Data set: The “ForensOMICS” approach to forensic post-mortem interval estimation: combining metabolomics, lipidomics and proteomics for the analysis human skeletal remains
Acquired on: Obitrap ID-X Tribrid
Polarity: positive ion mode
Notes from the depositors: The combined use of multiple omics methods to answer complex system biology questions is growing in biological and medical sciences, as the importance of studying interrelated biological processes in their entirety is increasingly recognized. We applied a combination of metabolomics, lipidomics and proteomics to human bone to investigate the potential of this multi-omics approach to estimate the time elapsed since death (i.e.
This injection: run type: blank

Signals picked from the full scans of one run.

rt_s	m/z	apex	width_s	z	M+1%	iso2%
170	695.147	1.7e5	3	-	-	-
170	815.077	5.3e5	2	-	-	-
170	514.392	2.0e5	5	-	-	-
172	921.691	3.1e5	5	-	-	-
173	430.390	3.5e5	5	1	28	-
173	1082.804	1.8e5	4	-	-	-
173	534.387	4.0e5	8	-	-	-
174	534.721	2.1e5	7	-	-	-
175	784.064	3.2e5	2	-	-	-
175	642.515	4.5e5	2	-	-	-
175	1184.844	2.5e5	2	-	-	-
175	804.567	2.4e5	3	-	-	-
175	510.034	2.4e5	2	-	-	-
175	651.986	1.7e5	4	-	-	-
176	1169.853	3.0e5	2	-	-	-
176	823.074	1.9e5	3	-	-	-
176	593.088	5.1e5	1	-	-	-
176	865.595	4.9e5	1	-	-	-
176	480.426	4.5e5	2	-	-	-
176	783.562	4.2e5	1	-	-	-
176	946.153	4.1e5	2	-	-	-
176	598.453	3.7e5	4	-	-	-
176	651.121	3.7e5	2	-	-	-
176	627.437	3.5e5	1	-	-	-
176	666.131	3.5e5	3	-	-	-
176	524.453	3.4e5	6	-	-	-
176	568.479	3.3e5	2	-	-	-
176	740.038	3.3e5	3	-	-	-
176	660.517	3.2e5	5	-	-	-
176	598.420	3.2e5	1	-	-	-
176	864.625	3.1e5	1	-	-	-
176	806.076	2.9e5	2	-	-	-
176	509.699	2.9e5	2	-	-	-
176	967.665	2.9e5	3	-	-	-
176	558.448	2.6e5	1	-	-	-
176	1097.795	2.6e5	2	-	-	-
176	773.618	2.5e5	1	-	-	-
176	656.454	2.5e5	2	-	-	-
176	1185.848	2.5e5	2	-	-	-
176	642.112	2.5e5	3	-	-	-
